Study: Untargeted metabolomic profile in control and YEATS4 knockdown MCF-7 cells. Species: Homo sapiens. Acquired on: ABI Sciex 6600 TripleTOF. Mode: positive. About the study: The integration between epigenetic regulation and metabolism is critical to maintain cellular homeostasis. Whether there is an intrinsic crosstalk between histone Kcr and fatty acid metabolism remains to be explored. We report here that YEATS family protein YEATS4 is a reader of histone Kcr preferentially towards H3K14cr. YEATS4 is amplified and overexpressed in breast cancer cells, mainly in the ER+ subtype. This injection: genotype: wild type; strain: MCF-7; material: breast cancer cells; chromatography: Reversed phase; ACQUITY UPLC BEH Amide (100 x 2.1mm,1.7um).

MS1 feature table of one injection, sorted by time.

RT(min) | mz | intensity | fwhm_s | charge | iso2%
0.34 | 668.098 | 1.4e3 | 1 | 1 | -
0.35 | 223.984 | 1.1e4 | 2 | - | -
0.35 | 272.979 | 6.2e3 | 2 | - | -
0.35 | 251.993 | 2.6e3 | 3 | - | -
0.35 | 487.989 | 1.9e3 | 2 | - | -
0.35 | 495.956 | 1.8e3 | 2 | - | -
0.40 | 633.396 | 6.5e3 | 3 | 1 | -
0.40 | 365.368 | 4.6e3 | 2 | 1 | -
0.40 | 606.381 | 3.9e3 | 2 | - | -
0.40 | 74.068 | 2.7e3 | 7 | - | -
0.40 | 268.139 | 1.4e3 | 6 | - | -
0.40 | 169.154 | 1.4e3 | 7 | - | -
0.41 | 336.357 | 8.8e3 | 2 | - | -
0.41 | 319.327 | 8.8e3 | 2 | - | -
0.41 | 495.343 | 3.3e3 | 3 | 1 | -
0.41 | 347.361 | 3.3e3 | 3 | - | -
0.41 | 421.280 | 2.3e3 | 2 | - | -
0.42 | 488.371 | 1.2e4 | 2 | - | -
0.42 | 380.389 | 9.9e3 | 2 | - | -
0.42 | 363.359 | 7.1e3 | 3 | - | -
0.42 | 622.439 | 5.4e3 | 2 | - | -
0.42 | 224.006 | 3.5e3 | 6 | - | -
0.42 | 225.213 | 2.0e3 | 3 | - | -
0.42 | 317.193 | 1.9e3 | 2 | - | -
0.44 | 265.038 | 1.1e4 | 6 | - | -
0.44 | 367.385 | 9.7e3 | 3 | - | -
0.44 | 452.455 | 4.0e3 | 2 | - | -
0.44 | 474.021 | 3.2e3 | 3 | - | -
0.45 | 369.129 | 1.0e4 | 2 | - | -
0.45 | 335.233 | 5.0e3 | 3 | 1 | -
0.45 | 124.101 | 1.8e3 | 7 | - | -
0.46 | 468.452 | 7.0e3 | 4 | - | -
0.46 | 353.983 | 2.3e3 | 3 | - | -
0.46 | 329.049 | 1.6e3 | 7 | - | -
0.46 | 111.069 | 1.5e3 | 6 | - | -
0.47 | 610.268 | 4.8e3 | 7 | 1 | 39
0.47 | 684.296 | 2.6e3 | 7 | 1 | 54
0.47 | 88.086 | 2.3e3 | 7 | - | -
0.47 | 758.327 | 1.8e3 | 3 | 1 | 54
0.48 | 447.409 | 1.3e4 | 2 | - | -
0.48 | 647.549 | 2.9e3 | 3 | 1 | -
0.48 | 798.623 | 2.3e3 | 3 | - | -
0.48 | 419.372 | 1.6e3 | 5 | - | -
0.50 | 461.426 | 1.4e3 | 2 | - | -
0.53 | 275.185 | 1.0e4 | 2 | - | -
0.53 | 689.585 | 1.4e3 | 5 | - | -
0.55 | 226.189 | 1.3e4 | 3 | - | -
0.55 | 447.275 | 8.5e3 | 3 | - | -
0.55 | 244.201 | 7.5e3 | 3 | - | -
0.55 | 284.306 | 5.6e3 | 3 | - | -
0.55 | 209.163 | 5.5e3 | 3 | - | -
0.55 | 507.377 | 4.9e3 | 3 | - | -
0.55 | 417.353 | 4.9e3 | 5 | 1 | -
0.55 | 265.261 | 4.1e3 | 3 | - | -
0.55 | 229.207 | 3.5e3 | 3 | - | -
0.55 | 517.396 | 3.2e3 | 3 | - | -
0.55 | 163.153 | 2.0e3 | 4 | - | -
0.55 | 195.129 | 1.6e3 | 5 | - | -
0.56 | 463.348 | 1.2e4 | 4 | 1 | -
0.56 | 352.332 | 6.7e3 | 4 | - | -
0.56 | 263.246 | 6.2e3 | 2 | - | -
0.56 | 599.413 | 3.3e3 | 3 | - | -
0.56 | 133.107 | 3.2e3 | 4 | - | -
0.56 | 198.191 | 2.2e3 | 5 | - | -
0.56 | 686.227 | 2.0e3 | 32 | - | -
0.57 | 296.271 | 1.1e4 | 2 | 1 | -
0.57 | 424.379 | 1.1e4 | 3 | - | -
0.57 | 352.335 | 6.8e3 | 5 | - | -
0.57 | 250.996 | 5.7e3 | 4 | - | -
0.57 | 278.258 | 3.8e3 | 3 | - | -
0.57 | 314.317 | 3.7e3 | 3 | - | -
0.57 | 684.231 | 2.3e3 | 15 | - | -
0.57 | 334.322 | 2.1e3 | 5 | - | -
0.57 | 539.186 | 2.0e3 | 4 | - | -
0.57 | 685.232 | 2.0e3 | 7 | - | -
0.57 | 475.157 | 1.9e3 | 3 | - | -
0.58 | 298.285 | 9.5e3 | 3 | - | -
0.58 | 200.208 | 6.3e3 | 2 | - | -
0.58 | 367.349 | 4.3e3 | 5 | - | -
0.58 | 217.114 | 3.3e3 | 7 | - | -
0.58 | 324.302 | 2.9e3 | 5 | - | -
0.58 | 441.390 | 2.8e3 | 7 | - | -
0.58 | 758.253 | 1.5e3 | 4 | - | -
0.59 | 254.257 | 1.1e4 | 3 | - | -
0.59 | 211.177 | 1.1e4 | 4 | - | -
0.59 | 536.186 | 7.8e3 | 14 | 1 | -
0.59 | 135.084 | 6.6e3 | 2 | - | -
0.59 | 175.154 | 5.6e3 | 3 | - | -
0.59 | 610.208 | 5.1e3 | 111 | - | -
0.59 | 409.178 | 3.9e3 | 3 | - | -
0.59 | 242.255 | 1.6e3 | 4 | - | -
0.60 | 281.113 | 1.1e4 | 3 | - | -
0.60 | 369.186 | 1.0e4 | 3 | - | -
0.60 | 121.068 | 9.8e3 | 3 | - | -
0.60 | 522.255 | 9.1e3 | 3 | - | -
0.60 | 905.511 | 8.1e3 | 3 | 1 | 27
0.60 | 265.116 | 2.5e3 | 3 | - | -
0.60 | 129.058 | 2.1e3 | 3 | - | -
0.60 | 163.138 | 1.8e3 | 3 | - | -
0.60 | 91.056 | 1.4e3 | 5 | - | -
0.60 | 608.270 | 1.4e3 | 3 | - | -
0.61 | 86.098 | 1.3e4 | 2 | - | -
0.61 | 924.578 | 1.1e4 | 3 | 1 | -
0.61 | 860.583 | 7.8e3 | 3 | 1 | -
0.61 | 862.595 | 6.8e3 | 4 | 1 | -
0.61 | 940.574 | 6.5e3 | 3 | 1 | -
0.61 | 888.610 | 5.7e3 | 3 | - | -
0.61 | 865.537 | 5.5e3 | 6 | - | -
0.61 | 695.530 | 5.2e3 | 3 | 1 | -
0.61 | 922.563 | 5.0e3 | 3 | 1 | -
0.61 | 548.430 | 5.0e3 | 3 | - | -
0.61 | 938.560 | 3.7e3 | 4 | - | -
0.61 | 858.564 | 2.8e3 | 3 | - | -
0.61 | 1002.618 | 2.2e3 | 3 | - | -
0.61 | 897.599 | 2.1e3 | 3 | - | -
0.61 | 350.318 | 2.1e3 | 7 | - | -
0.61 | 539.297 | 2.0e3 | 5 | - | -
0.61 | 916.572 | 1.5e3 | 3 | - | -
0.62 | 512.436 | 1.2e4 | 3 | - | -
0.62 | 415.336 | 1.0e4 | 4 | - | -
0.62 | 845.563 | 9.2e3 | 3 | 1 | -
0.62 | 122.099 | 6.5e3 | 3 | - | -
0.62 | 366.321 | 5.2e3 | 3 | - | -
0.62 | 893.565 | 3.5e3 | 4 | - | -
0.62 | 827.551 | 2.8e3 | 3 | 1 | -
0.62 | 825.542 | 2.8e3 | 5 | 1 | -
0.62 | 900.574 | 2.0e3 | 3 | - | -
0.63 | 819.551 | 1.3e4 | 4 | 1 | -
0.63 | 362.290 | 9.6e3 | 4 | - | -
0.63 | 878.589 | 8.2e3 | 2 | 1 | 24
0.63 | 836.579 | 7.2e3 | 3 | 1 | -
0.63 | 649.543 | 6.6e3 | 3 | 1 | -
0.63 | 353.318 | 4.7e3 | 4 | - | -
0.63 | 841.533 | 4.5e3 | 4 | 1 | -
0.63 | 859.526 | 3.8e3 | 3 | - | -
0.63 | 72.082 | 2.9e3 | 3 | - | -
0.63 | 895.587 | 2.7e3 | 3 | - | -
0.63 | 877.574 | 2.3e3 | 3 | - | -
0.64 | 795.549 | 1.3e4 | 3 | 1 | -
0.64 | 570.479 | 1.3e4 | 3 | - | -
0.64 | 365.320 | 1.2e4 | 5 | - | -
0.64 | 831.532 | 9.9e3 | 5 | 1 | 32
0.64 | 812.577 | 9.4e3 | 3 | 1 | -
0.64 | 815.518 | 8.0e3 | 3 | 1 | -
0.64 | 817.532 | 5.3e3 | 3 | - | -
0.64 | 866.551 | 3.6e3 | 3 | - | -
0.64 | 807.549 | 2.8e3 | 3 | 1 | -
0.64 | 383.272 | 2.4e3 | 5 | - | -
0.64 | 834.560 | 2.3e3 | 3 | - | -
0.64 | 829.571 | 2.2e3 | 4 | - | -
0.64 | 294.253 | 1.8e3 | 9 | - | -
0.64 | 169.139 | 1.6e3 | 9 | - | -
0.65 | 785.543 | 1.1e4 | 4 | 1 | 22
0.65 | 775.523 | 9.5e3 | 4 | 1 | -
0.65 | 777.537 | 6.3e3 | 3 | 1 | -
0.65 | 801.539 | 5.4e3 | 4 | 1 | -
0.65 | 797.562 | 5.2e3 | 3 | 1 | -
0.65 | 251.194 | 4.8e3 | 3 | - | -
0.65 | 769.532 | 4.2e3 | 4 | 1 | -
0.65 | 757.512 | 4.1e3 | 3 | 1 | -
0.65 | 790.588 | 3.5e3 | 5 | - | -
0.65 | 414.314 | 3.4e3 | 3 | - | -
0.65 | 767.517 | 3.2e3 | 3 | 1 | -
0.65 | 299.269 | 3.0e3 | 3 | - | -
0.65 | 771.544 | 2.9e3 | 3 | - | -
0.65 | 327.300 | 2.8e3 | 3 | - | -
0.65 | 773.562 | 2.7e3 | 3 | - | -
0.65 | 200.171 | 2.2e3 | 3 | - | -
0.65 | 166.055 | 2.0e3 | 3 | - | -
0.65 | 806.574 | 1.8e3 | 5 | - | -
0.66 | 614.508 | 9.1e3 | 3 | - | -
0.66 | 747.548 | 7.0e3 | 3 | - | -
0.66 | 173.076 | 5.6e3 | 3 | - | -
0.66 | 283.238 | 4.8e3 | 3 | - | -
0.66 | 765.580 | 3.0e3 | 3 | - | -
0.66 | 729.534 | 2.9e3 | 3 | - | -
0.66 | 711.527 | 2.8e3 | 5 | 1 | -
0.66 | 759.524 | 2.6e3 | 3 | - | -
0.66 | 783.526 | 2.0e3 | 3 | - | -
0.66 | 791.519 | 1.8e3 | 6 | - | -
0.66 | 763.559 | 1.4e3 | 3 | - | -
0.68 | 300.300 | 1.0e4 | 2 | - | -
0.68 | 485.375 | 9.6e3 | 3 | 1 | -
0.68 | 107.052 | 6.0e3 | 3 | - | -
0.68 | 287.423 | 4.9e3 | 3 | - | -
0.68 | 158.064 | 3.3e3 | 7 | - | -
0.68 | 368.331 | 3.1e3 | 3 | - | -
0.68 | 739.558 | 2.6e3 | 4 | - | -
0.68 | 737.546 | 2.3e3 | 3 | - | -
0.68 | 379.279 | 2.2e3 | 3 | - | -
0.68 | 268.237 | 2.2e3 | 4 | - | -
0.68 | 280.172 | 1.8e3 | 9 | - | -
0.68 | 392.267 | 1.8e3 | 7 | - | -
0.68 | 755.555 | 1.6e3 | 3 | - | -
0.68 | 237.204 | 1.3e3 | 10 | - | -
0.69 | 402.279 | 9.2e3 | 3 | - | -
0.69 | 378.280 | 8.2e3 | 3 | - | -
0.69 | 699.561 | 2.3e3 | 3 | - | -
0.69 | 612.208 | 2.2e3 | 43 | - | -
0.69 | 223.984 | 1.7e3 | 4 | - | -
0.69 | 447.364 | 1.3e3 | 15 | - | -
0.70 | 341.300 | 1.2e4 | 2 | - | -
0.70 | 172.138 | 1.1e4 | 3 | - | -
0.70 | 643.432 | 1.0e4 | 3 | - | -
0.70 | 617.420 | 6.7e3 | 3 | - | -
0.70 | 109.105 | 5.6e3 | 3 | - | -
0.70 | 250.996 | 5.2e3 | 4 | - | -
0.70 | 677.575 | 4.9e3 | 2 | - | -
0.70 | 428.326 | 4.6e3 | 2 | - | -
0.70 | 664.484 | 4.2e3 | 3 | - | -
0.70 | 155.112 | 3.5e3 | 3 | - | -
0.70 | 329.017 | 3.3e3 | 5 | - | -
0.70 | 675.557 | 2.9e3 | 3 | - | -
0.70 | 108.083 | 2.4e3 | 5 | - | -
0.70 | 759.260 | 1.5e3 | 3 | - | -
0.70 | 268.114 | 1.5e3 | 8 | - | -
0.71 | 298.284 | 7.0e3 | 3 | - | -
0.71 | 615.403 | 6.5e3 | 3 | - | -
0.71 | 193.150 | 5.6e3 | 2 | - | -
0.71 | 183.098 | 5.2e3 | 3 | - | -
0.71 | 86.098 | 2.9e3 | 5 | - | -
0.71 | 371.329 | 2.8e3 | 65 | - | -
0.71 | 156.142 | 2.8e3 | 3 | - | -
0.71 | 157.081 | 2.7e3 | 7 | - | -
0.71 | 117.095 | 2.2e3 | 5 | - | -
0.71 | 515.432 | 1.6e3 | 6 | - | -
0.71 | 531.428 | 1.6e3 | 11 | - | -
0.71 | 357.294 | 1.4e3 | 6 | - | -
0.72 | 205.092 | 1.1e4 | 14 | - | -
0.72 | 695.532 | 7.1e3 | 2 | - | -
0.72 | 283.128 | 7.1e3 | 5 | - | -
0.72 | 169.080 | 6.2e3 | 3 | - | -
0.72 | 88.078 | 3.8e3 | 4 | - | -
0.72 | 174.084 | 3.6e3 | 4 | - | -
0.72 | 647.527 | 2.4e3 | 3 | - | -
0.72 | 329.262 | 2.0e3 | 6 | - | -
0.73 | 597.513 | 1.3e4 | 3 | 1 | -
0.73 | 180.108 | 1.1e4 | 2 | - | -
0.73 | 651.559 | 1.0e4 | 4 | - | -
0.73 | 587.368 | 7.6e3 | 4 | - | -
0.73 | 621.511 | 7.3e3 | 3 | - | -
0.73 | 797.562 | 6.1e3 | 3 | - | -
0.73 | 191.087 | 5.9e3 | 3 | - | -
0.73 | 310.213 | 5.2e3 | 7 | - | -
0.73 | 595.498 | 2.7e3 | 8 | - | -
0.75 | 216.084 | 1.3e4 | 2 | - | -
0.75 | 573.512 | 1.2e4 | 3 | 1 | -
0.75 | 764.574 | 1.1e4 | 4 | - | -
0.75 | 523.491 | 1.0e4 | 2 | - | -
0.75 | 563.525 | 9.6e3 | 3 | - | -
0.75 | 771.548 | 9.0e3 | 3 | - | -
0.75 | 589.543 | 7.3e3 | 3 | - | -
0.75 | 769.531 | 6.6e3 | 3 | - | -
0.75 | 738.555 | 6.2e3 | 4 | - | -
0.75 | 519.460 | 5.4e3 | 2 | - | -
0.75 | 146.064 | 5.1e3 | 5 | - | -
0.75 | 100.078 | 4.2e3 | 14 | - | -
0.75 | 736.543 | 3.7e3 | 3 | - | -
0.75 | 150.031 | 2.5e3 | 11 | - | -
0.75 | 281.257 | 2.3e3 | 4 | - | -
0.75 | 72.082 | 1.5e3 | 4 | - | -
0.76 | 81.047 | 7.1e3 | 3 | - | -
0.76 | 429.315 | 5.9e3 | 2 | - | -
0.76 | 352.243 | 5.7e3 | 2 | - | -
0.76 | 122.074 | 4.3e3 | 7 | - | -
0.76 | 401.175 | 3.3e3 | 3 | - | -
0.76 | 327.244 | 2.3e3 | 3 | - | -
0.76 | 419.332 | 1.7e3 | 8 | - | -
0.77 | 104.073 | 8.9e3 | 3 | - | -
0.77 | 208.176 | 8.6e3 | 3 | - | -
0.77 | 84.046 | 4.4e3 | 5 | - | -
0.77 | 297.254 | 3.7e3 | 2 | - | -
0.77 | 295.239 | 3.3e3 | 4 | - | -
0.77 | 118.089 | 1.8e3 | 4 | - | -
0.77 | 120.084 | 1.8e3 | 6 | - | -
0.77 | 898.642 | 1.7e3 | 4 | - | -
0.77 | 401.354 | 1.5e3 | 5 | - | -
0.77 | 269.221 | 1.5e3 | 6 | - | -
0.78 | 332.329 | 1.2e4 | 3 | 1 | -
0.78 | 134.084 | 7.0e3 | 3 | - | -
0.78 | 111.058 | 5.8e3 | 3 | - | -
0.78 | 116.074 | 5.3e3 | 4 | - | -
0.80 | 828.586 | 1.1e4 | 3 | - | -
0.80 | 818.604 | 1.0e4 | 3 | 1 | -
0.80 | 826.571 | 6.2e3 | 2 | - | -
0.80 | 890.702 | 6.0e3 | 3 | - | -
0.80 | 848.654 | 5.4e3 | 3 | 1 | -
0.80 | 859.640 | 5.4e3 | 3 | - | -
0.80 | 272.267 | 5.0e3 | 5 | - | -
0.80 | 914.699 | 4.2e3 | 3 | 1 | -
0.80 | 936.686 | 4.1e3 | 3 | - | -
0.80 | 230.255 | 3.9e3 | 3 | - | -
0.80 | 879.609 | 3.7e3 | 3 | - | -
0.80 | 286.118 | 3.1e3 | 3 | - | -
0.80 | 840.590 | 2.8e3 | 5 | - | -
0.80 | 124.090 | 2.4e3 | 19 | - | -
0.81 | 798.634 | 9.9e3 | 3 | - | -
0.81 | 802.566 | 9.1e3 | 3 | 1 | -
0.81 | 775.642 | 7.8e3 | 3 | - | -
0.81 | 776.552 | 5.5e3 | 3 | 1 | -
0.81 | 597.510 | 3.7e3 | 5 | - | -
0.81 | 710.506 | 3.6e3 | 3 | - | -
0.81 | 749.618 | 3.5e3 | 6 | - | -
0.81 | 650.553 | 2.6e3 | 4 | - | -
0.81 | 713.524 | 2.5e3 | 3 | - | -
0.81 | 751.544 | 2.0e3 | 4 | - | -
0.81 | 868.618 | 1.6e3 | 4 | - | -
0.82 | 742.570 | 9.6e3 | 4 | 1 | -
0.82 | 291.283 | 5.3e3 | 6 | 1 | -
0.82 | 184.080 | 3.7e3 | 6 | - | -
0.82 | 778.191 | 3.5e3 | 3 | - | -
0.82 | 940.714 | 1.6e3 | 4 | 1 | -
0.83 | 721.584 | 6.6e3 | 6 | - | -
0.83 | 714.536 | 4.7e3 | 4 | 1 | -
0.83 | 538.185 | 3.5e3 | 23 | 1 | -
0.83 | 611.209 | 2.9e3 | 81 | - | -
0.83 | 895.620 | 1.7e3 | 3 | - | -
0.84 | 169.138 | 3.9e3 | 16 | - | -
0.84 | 265.121 | 3.2e3 | 4 | - | -
0.84 | 89.073 | 1.6e3 | 4 | - | -
0.84 | 847.620 | 1.6e3 | 4 | - | -
0.85 | 119.038 | 2.3e3 | 35 | - | -
0.85 | 334.311 | 1.9e3 | 5 | - | -
0.85 | 72.046 | 1.7e3 | 3 | - | -
0.86 | 692.555 | 1.6e3 | 6 | - | -
0.87 | 334.305 | 2.3e3 | 5 | - | -
0.87 | 327.160 | 1.4e3 | 10 | - | -
0.88 | 279.103 | 6.7e3 | 4 | 1 | 8
0.88 | 96.047 | 6.6e3 | 5 | - | -
0.88 | 122.688 | 4.5e3 | 6 | - | -
0.88 | 105.047 | 4.3e3 | 6 | - | -
0.88 | 106.032 | 4.0e3 | 6 | - | -
0.88 | 406.367 | 2.4e3 | 6 | 1 | -
0.88 | 498.329 | 1.9e3 | 6 | - | -
0.88 | 230.100 | 1.6e3 | 4 | - | -
0.89 | 100.078 | 4.2e3 | 42 | - | -
0.89 | 223.104 | 1.6e3 | 23 | - | -
0.89 | 664.484 | 1.3e3 | 40 | - | -
0.91 | 195.129 | 2.9e3 | 15 | - | -
0.91 | 158.159 | 1.7e3 | 5 | - | -
0.91 | 196.077 | 1.3e3 | 8 | - | -
0.92 | 279.170 | 7.0e3 | 4 | - | -
0.92 | 286.321 | 3.1e3 | 4 | 1 | -
0.92 | 247.103 | 1.8e3 | 19 | - | -
0.92 | 263.091 | 1.5e3 | 4 | - | -
0.93 | 79.023 | 3.1e3 | 8 | - | -
0.93 | 144.085 | 1.7e3 | 23 | - | -
0.95 | 282.290 | 1.2e4 | 7 | 1 | -
0.95 | 300.301 | 9.1e3 | 8 | 1 | -
0.95 | 108.058 | 6.3e3 | 41 | - | -
0.96 | 218.219 | 1.2e4 | 6 | 1 | -
0.96 | 114.094 | 1.6e3 | 42 | - | -
0.96 | 310.215 | 1.6e3 | 10 | - | -
0.97 | 262.247 | 5.8e3 | 6 | 1 | -
0.97 | 470.401 | 2.1e3 | 8 | 1 | -
0.99 | 306.275 | 3.4e3 | 5 | 1 | -
1.00 | 280.274 | 3.4e3 | 7 | 1 | -
1.01 | 239.157 | 4.4e3 | 17 | 1 | -
1.01 | 298.285 | 3.5e3 | 10 | 1 | -
1.01 | 663.485 | 1.6e3 | 8 | - | -
1.01 | 151.101 | 1.4e3 | 12 | - | -
1.05 | 258.231 | 6.8e3 | 5 | 1 | -
1.05 | 83.012 | 1.9e3 | 57 | - | -
1.05 | 355.080 | 1.6e3 | 6 | - | -
1.06 | 277.246 | 1.5e3 | 3 | - | -
1.07 | 254.257 | 1.8e3 | 10 | 1 | -
1.07 | 302.316 | 1.5e3 | 7 | 1 | -
1.08 | 120.069 | 2.4e3 | 10 | - | -
1.09 | 283.186 | 3.6e3 | 11 | 1 | -
1.10 | 243.095 | 1.7e3 | 5 | - | -
1.10 | 272.267 | 1.4e3 | 9 | 1 | -
1.11 | 206.145 | 3.3e3 | 14 | - | -
1.11 | 211.105 | 1.6e3 | 9 | - | -
1.11 | 793.593 | 1.6e3 | 9 | - | -
1.12 | 273.447 | 2.0e3 | 5 | - | -
1.13 | 256.272 | 2.0e3 | 7 | - | -
1.14 | 102.057 | 1.4e3 | 13 | - | -
1.15 | 227.184 | 2.3e3 | 12 | - | -
1.18 | 538.182 | 2.2e3 | 5 | - | -
1.20 | 70.067 | 9.4e3 | 8 | - | -
1.20 | 355.077 | 6.5e3 | 11 | - | -
1.20 | 244.273 | 2.1e3 | 5 | - | -
1.21 | 246.252 | 4.9e3 | 6 | 1 | -
1.23 | 304.296 | 2.4e3 | 24 | - | -
1.23 | 82.054 | 2.4e3 | 3 | - | -
1.23 | 356.082 | 1.7e3 | 12 | - | -
1.24 | 242.292 | 1.4e3 | 7 | - | -
1.27 | 150.031 | 1.8e3 | 31 | - | -
1.29 | 279.169 | 7.8e3 | 101 | - | -
1.29 | 685.230 | 1.5e3 | 25 | - | -
1.30 | 748.604 | 3.1e3 | 3 | - | -
1.30 | 359.150 | 1.7e3 | 5 | - | -
1.32 | 170.076 | 2.6e3 | 58 | - | -
1.32 | 281.116 | 1.6e3 | 20 | - | -
1.33 | 214.262 | 1.5e3 | 6 | 1 | -
1.34 | 388.269 | 3.9e3 | 22 | 1 | -
1.34 | 218.219 | 3.4e3 | 8 | - | -
1.34 | 577.541 | 2.6e3 | 9 | 1 | 12
1.35 | 214.259 | 1.6e3 | 7 | 1 | -
1.36 | 163.128 | 5.4e3 | 12 | 1 | -
